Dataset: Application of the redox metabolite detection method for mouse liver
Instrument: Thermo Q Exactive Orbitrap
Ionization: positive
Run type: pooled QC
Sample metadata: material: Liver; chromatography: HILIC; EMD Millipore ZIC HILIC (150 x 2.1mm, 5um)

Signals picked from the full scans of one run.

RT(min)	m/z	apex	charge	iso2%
6.01	114.091	8.6e5	-	-
6.01	118.053	1.0e5	-	-
6.03	118.122	1.2e5	-	-
6.06	118.090	4.2e5	1	72
6.06	118.092	1.6e5	-	-
6.08	118.086	5.9e7	1	1
6.08	119.090	3.5e6	1	-
6.08	133.032	1.6e5	-	-
6.11	118.091	4.6e5	1	65
6.11	130.050	4.3e5	-	-
6.11	118.052	1.3e5	-	-
6.11	235.164	9.3e4	-	-
6.11	118.093	8.5e4	-	-
6.13	172.060	1.8e5	-	-
6.13	211.069	1.5e5	-	-
6.13	156.072	1.3e5	-	-
6.16	150.058	6.4e5	1	4
6.18	189.087	8.6e5	1	-
6.18	188.071	4.8e5	1	-
6.21	130.159	1.2e6	-	-
6.21	205.097	4.6e5	1	-
6.23	139.050	1.3e5	-	-
6.28	74.096	2.5e6	-	-
6.28	248.149	1.8e6	1	-
6.48	74.097	2.6e6	-	-
6.48	114.091	7.4e5	-	-
6.53	138.055	1.5e6	1	-
6.53	157.061	6.5e5	1	4
6.53	139.018	1.3e5	-	-
6.66	74.097	3.3e6	-	-
6.79	104.071	6.5e5	-	-
6.79	204.134	1.4e5	-	-
6.81	130.159	1.2e6	-	-
6.86	144.928	1.3e5	-	-
6.91	104.071	6.4e5	1	-
6.91	758.569	9.0e4	-	-
7.01	128.954	6.1e5	-	-
7.04	74.097	4.7e6	-	-
7.04	118.086	1.2e6	-	-
7.04	130.159	1.2e6	-	-
7.04	304.175	5.7e5	1	-
7.04	72.081	1.9e5	-	-
7.06	170.093	2.5e5	1	-
7.09	130.086	1.9e5	-	-
7.21	786.164	1.5e5	1	-
7.31	139.123	3.8e5	1	-
7.31	166.073	9.7e4	-	-
7.44	74.097	4.7e6	-	-
7.44	116.071	3.0e6	1	-
7.44	153.041	2.1e5	-	-
7.44	476.395	8.1e4	-	-
7.46	122.084	2.7e5	-	-
7.46	165.055	1.9e5	-	-
7.46	136.076	1.5e5	1	-
7.46	70.065	8.4e4	-	-
7.49	130.159	1.1e6	-	-
7.49	182.081	8.4e5	1	-
7.49	307.065	2.5e5	-	-
7.49	183.149	2.2e5	-	-
7.49	285.083	2.0e5	-	-
7.49	160.097	1.9e5	-	-
7.51	139.018	1.8e5	-	-
7.54	128.954	6.7e5	-	-
7.54	334.186	1.2e5	-	-
7.54	175.058	1.1e5	-	-
7.54	115.123	9.6e4	-	-
7.54	192.109	8.7e4	-	-
7.57	236.014	8.9e4	-	-
7.64	202.922	9.8e4	-	-
7.72	146.081	2.6e5	-	-
7.72	143.082	2.0e5	-	-
7.74	139.018	1.5e5	-	-
7.74	161.092	8.3e4	-	-
7.79	162.113	1.0e7	-	-
7.79	209.003	1.1e5	-	-
7.84	290.160	6.6e5	1	-
7.87	162.104	8.3e4	-	-
7.92	130.159	1.1e6	-	-
7.92	75.100	3.0e5	-	-
7.92	102.128	2.7e5	-	-
7.92	238.099	1.8e5	-	-
7.92	418.157	1.1e5	-	-
7.94	162.113	2.1e7	1	1
7.94	810.133	1.6e5	1	-
7.97	139.018	1.5e5	-	-
7.97	162.120	1.1e5	-	-
7.99	74.096	5.5e6	-	-
7.99	160.133	2.4e6	1	-
8.02	385.129	1.0e6	1	5
8.02	146.118	5.9e5	1	-
8.04	181.008	3.9e5	-	-
8.04	129.066	1.8e5	-	-
8.04	319.005	1.6e5	-	-
8.04	175.108	1.3e5	-	-
8.04	407.111	7.7e4	-	-
8.09	130.159	1.1e6	-	-
8.09	247.058	2.0e5	-	-
8.12	74.097	4.8e6	-	-
8.19	259.092	1.0e5	-	-
8.22	574.095	2.5e5	1	-
8.24	192.050	7.8e4	-	-
8.29	276.144	4.7e5	1	-
8.29	139.018	2.0e5	-	-
8.32	118.086	2.0e6	1	-
8.32	128.954	6.6e5	-	-
8.32	156.991	1.1e5	-	-
8.34	202.922	1.1e5	-	-
8.34	233.063	1.0e5	-	-
8.37	205.068	2.3e5	-	-
8.37	100.076	1.9e5	-	-
8.37	144.928	1.2e5	-	-
8.37	322.106	9.7e4	-	-
8.39	164.067	1.0e5	-	-
8.47	248.113	2.6e5	1	-
8.50	74.097	4.5e6	-	-
8.50	139.018	1.7e5	-	-
8.57	180.979	1.2e5	-	-
8.62	241.029	2.3e5	-	-
8.62	202.069	9.5e4	-	-
8.65	493.350	1.8e5	1	-
8.70	234.077	1.6e6	1	-
8.70	441.163	1.3e6	1	2
8.70	120.066	4.3e5	-	-
8.70	521.382	1.7e5	1	-
8.70	383.116	1.5e5	-	-
8.70	165.051	1.1e5	-	-
8.70	302.071	9.8e4	-	-
8.72	203.053	5.1e6	1	-
8.72	250.051	2.3e5	-	-
8.72	219.027	1.3e5	-	-
8.72	399.032	9.4e4	-	-
8.75	666.132	2.8e5	1	-
8.77	178.059	1.1e6	1	-
8.77	244.079	6.2e5	-	-
8.77	290.134	5.7e5	1	-
8.77	312.116	1.3e5	-	-
8.77	181.029	1.1e5	-	-
8.77	209.033	8.9e4	-	-
8.77	140.002	8.5e4	-	-
8.80	156.077	9.9e6	1	-
8.80	377.050	2.4e5	-	-
8.80	232.043	1.5e5	-	-
8.80	214.032	1.3e5	-	-
8.80	253.023	1.2e5	-	-
8.80	551.097	9.2e4	-	-
8.82	90.055	9.8e5	-	-
8.82	306.154	2.8e5	1	-
8.85	110.071	4.5e5	1	-
8.85	307.026	3.4e5	-	-
8.85	391.101	3.2e5	1	-
8.85	165.088	2.8e5	-	-
8.85	157.074	1.3e5	-	-
8.85	296.066	8.8e4	-	-
8.85	390.105	7.9e4	-	-
8.87	221.003	2.4e5	-	-
8.87	219.995	1.9e5	-	-
8.87	306.030	9.1e4	-	-
8.90	114.091	8.3e5	-	-
8.90	268.051	1.4e5	-	-
8.90	261.121	1.1e5	-	-
8.90	395.049	1.0e5	-	-
8.90	344.147	9.6e4	-	-
8.92	355.068	1.4e6	1	-
8.92	280.092	9.7e5	1	-
8.92	204.044	1.9e5	-	-
8.92	371.042	1.6e5	-	-
8.92	221.111	1.1e5	-	-
8.95	132.077	1.4e7	1	-
8.95	252.078	5.9e5	1	-
8.95	248.095	1.2e5	-	-
8.95	180.087	1.2e5	-	-
8.95	281.030	1.0e5	-	-
8.95	386.074	9.8e4	-	-
8.95	373.038	8.9e4	-	-
8.95	403.044	8.5e4	-	-
8.97	90.055	2.0e6	1	-
8.97	114.091	9.3e5	-	-
8.97	387.070	3.6e5	1	-
8.97	199.021	2.7e5	-	-
8.97	336.086	1.7e5	-	-
8.97	133.074	1.3e5	-	-
8.97	98.984	9.0e4	-	-
8.97	192.050	8.9e4	-	-
8.97	446.159	8.0e4	-	-
8.97	198.097	7.8e4	-	-
9.00	258.110	3.4e7	1	1
9.00	126.022	1.3e7	-	-
9.00	333.086	1.0e7	1	4
9.00	230.096	5.7e6	1	4
9.00	190.107	3.0e5	1	-
9.00	113.107	1.9e5	-	-
9.00	233.113	1.8e5	-	-
9.00	104.107	1.7e5	-	-
9.00	213.098	1.6e5	-	-
9.00	559.157	1.3e5	-	-
9.00	470.025	1.3e5	-	-
9.00	246.091	1.2e5	-	-
9.00	259.107	1.2e5	-	-
9.00	620.082	1.1e5	-	-
9.00	184.073	1.1e5	-	-
9.00	348.088	1.0e5	-	-
9.00	383.039	9.1e4	-	-
9.00	214.091	9.0e4	-	-
9.00	86.060	8.1e4	-	-
9.02	370.052	4.5e5	1	-
9.02	186.106	4.2e5	1	-
9.02	177.039	1.8e5	-	-
9.02	495.067	1.6e5	-	-
9.02	170.058	1.6e5	-	-
9.02	465.015	9.9e4	-	-
9.02	362.083	9.2e4	-	-
9.02	125.000	8.9e4	-	-
9.02	382.115	8.5e4	-	-
9.02	442.128	7.9e4	-	-
9.05	348.070	1.9e7	1	2
9.05	426.047	4.1e5	1	-
9.05	129.066	3.5e5	-	-
9.05	258.098	1.5e5	-	-
9.05	130.044	7.8e4	-	-
9.07	723.113	1.0e5	-	-
9.07	695.132	8.4e4	-	-
9.10	74.096	5.7e6	-	-
9.10	136.062	5.4e5	-	-
9.10	111.092	1.8e5	-	-
9.10	376.051	1.3e5	-	-
9.10	598.099	9.3e4	-	-
9.10	525.044	8.8e4	-	-
9.10	344.032	8.2e4	-	-
9.10	256.013	8.1e4	-	-
9.12	126.022	1.8e7	1	5
9.12	148.004	7.0e5	-	-
9.12	523.048	4.6e5	-	-
9.12	773.076	4.4e5	1	26
9.12	501.066	2.5e5	-	-
9.12	273.018	2.1e5	-	-
9.12	413.998	1.7e5	-	-
9.12	167.049	1.4e5	-	-
9.12	108.011	1.3e5	-	-
9.12	143.048	1.2e5	-	-
9.12	340.001	1.2e5	-	-
9.12	395.024	9.4e4	-	-
9.15	147.076	2.5e7	1	1
9.15	130.050	2.2e7	1	1
9.15	251.036	1.0e6	1	7
9.15	84.044	8.1e5	1	-
9.15	398.033	5.7e5	-	-
9.15	626.080	1.3e5	1	-
9.15	127.021	1.3e5	-	-
9.15	795.058	1.2e5	-	-
9.15	545.031	8.8e4	-	-
9.15	102.055	8.7e4	-	-
9.15	400.028	8.0e4	-	-
9.17	146.092	1.0e6	-	-
9.17	420.015	1.4e5	-	-
9.20	171.076	2.6e5	-	-
9.20	148.074	2.3e5	-	-
9.20	246.022	9.8e4	-	-
9.22	169.058	1.9e6	-	-
9.22	101.071	2.4e5	-	-
9.22	147.071	2.0e5	-	-
9.22	130.045	1.6e5	-	-
9.22	130.044	7.8e4	-	-
9.25	74.096	5.7e6	-	-
9.25	664.116	2.1e6	1	5
9.25	542.069	1.0e5	-	-
9.27	169.986	5.0e5	-	-
9.27	332.561	3.9e5	2	-
9.27	189.123	2.2e5	-	-
9.27	212.053	1.5e5	-	-
9.27	133.061	1.0e5	-	-
9.27	316.982	7.9e4	-	-
9.30	169.058	2.6e6	1	-
9.30	146.093	1.8e6	1	-
9.30	123.055	5.2e5	-	-
9.30	190.071	4.1e5	-	-
9.30	151.048	3.9e5	-	-
9.30	185.032	2.3e5	-	-
9.30	152.032	1.9e5	-	-
9.30	172.060	8.0e4	-	-
9.32	686.098	1.7e5	1	-
9.32	191.040	1.6e5	-	-
9.32	502.066	8.6e4	-	-
9.35	261.144	1.1e6	1	-
9.35	155.043	1.1e5	-	-
9.45	139.018	2.2e5	-	-
9.47	399.032	9.4e4	-	-
9.50	123.040	2.0e5	-	-
9.50	377.050	1.9e5	1	-
9.50	202.922	8.6e4	-	-
9.52	128.954	4.5e5	-	-
9.55	194.058	8.9e4	-	-
9.57	130.159	7.5e5	-	-
9.65	192.024	2.5e5	-	-
9.65	156.964	1.1e5	-	-
9.65	214.006	1.1e5	-	-
9.65	106.050	8.6e4	-	-
9.67	148.061	2.7e6	1	-
9.72	76.039	9.0e4	-	-
9.75	234.077	3.7e5	1	-
9.75	549.034	1.3e5	-	-
9.77	216.063	3.0e5	-	-
9.77	250.051	2.0e5	-	-
9.77	139.018	1.8e5	-	-
9.77	222.079	1.7e5	-	-
9.77	238.045	1.4e5	-	-
9.77	582.061	1.3e5	-	-
9.77	118.061	1.0e5	-	-
9.80	118.086	3.3e5	-	-
9.80	238.099	1.2e5	-	-
9.82	228.037	7.8e4	-	-
9.85	505.069	3.2e6	1	7
9.85	560.079	6.0e5	1	-
9.85	527.052	5.8e5	1	8
9.85	206.055	5.6e5	1	-
9.85	198.085	1.1e5	-	-
9.87	184.073	1.3e7	1	1
9.87	399.144	2.4e6	1	4
9.87	262.050	4.3e5	-	-
9.87	134.045	8.2e4	-	-
9.90	378.069	1.4e5	-	-
9.92	74.096	4.6e6	-	-
9.92	176.103	3.0e5	-	-
9.92	159.077	2.2e5	-	-
9.92	448.048	1.3e5	1	-
9.92	251.994	8.3e4	-	-
9.95	173.021	2.0e6	1	1
9.95	195.003	9.3e5	1	-
9.95	216.985	4.7e5	-	-
9.95	98.984	4.3e5	-	-
9.95	139.123	2.9e5	-	-
9.95	388.998	2.2e5	-	-
9.95	218.150	1.6e5	-	-
9.95	238.967	1.4e5	-	-
9.95	333.140	1.2e5	-	-
9.95	272.980	1.1e5	-	-
9.95	410.980	8.8e4	-	-
9.95	345.034	8.6e4	-	-
9.97	164.074	1.6e5	-	-
9.97	273.976	8.6e4	-	-
10.04	428.036	6.1e5	1	-
10.04	450.019	1.4e5	-	-
10.04	365.105	1.2e5	-	-
10.07	166.071	1.0e5	-	-
10.11	325.043	6.8e5	1	-
10.11	347.025	2.6e5	1	-
10.15	608.089	3.9e5	1	-
10.15	204.087	2.2e5	-	-
10.15	205.082	2.1e5	-	-
10.15	630.071	1.8e5	1	-
10.15	369.007	1.3e5	-	-
10.15	652.054	9.4e4	-	-
10.15	138.055	8.7e4	-	-
10.18	489.115	5.3e5	1	-
10.18	176.067	1.2e5	-	-
10.22	74.097	3.3e6	-	-
10.29	74.097	3.3e6	-	-
10.29	139.018	2.3e5	-	-
10.29	175.083	1.3e5	-	-
10.33	137.046	1.4e5	-	-
10.36	97.991	2.0e5	-	-
10.40	349.054	3.9e5	1	-
10.40	371.036	1.8e5	1	-
10.44	128.954	6.8e5	-	-
10.47	202.922	1.6e5	-	-
10.51	164.067	1.3e5	-	-
10.55	139.018	2.4e5	-	-
10.58	130.159	4.2e5	-	-
10.58	162.929	1.0e5	-	-
10.58	142.026	9.1e4	-	-
10.69	283.019	1.3e5	-	-
10.73	142.948	1.4e5	-	-
10.80	164.930	1.0e5	-	-
10.84	74.097	2.6e6	-	-
10.84	219.005	1.6e5	-	-
10.84	252.992	1.5e5	-	-
10.84	313.029	1.2e5	-	-
10.84	237.016	1.0e5	-	-
10.84	243.026	8.3e4	-	-
10.88	274.975	1.1e5	-	-
10.88	181.008	1.0e5	-	-
10.95	584.089	1.4e5	-	-
10.99	405.009	2.8e5	1	-
10.99	422.036	1.5e5	-	-
10.99	589.045	1.4e5	1	-
10.99	611.027	9.4e4	-	-
11.02	74.097	2.0e6	-	-
11.17	364.065	6.4e5	1	-
11.17	128.954	5.3e5	-	-
11.17	386.047	2.2e5	-	-
11.17	408.029	8.7e4	-	-
11.20	74.097	2.5e6	-	-
11.20	139.018	2.0e5	-	-
11.20	744.083	1.3e5	1	-
11.28	283.019	2.8e5	1	-
11.28	127.039	1.3e5	-	-
11.28	305.001	1.3e5	-	-
11.28	261.037	1.0e5	-	-
11.28	243.026	7.8e4	-	-
11.31	225.016	1.3e5	-	-
11.31	98.984	7.9e4	-	-
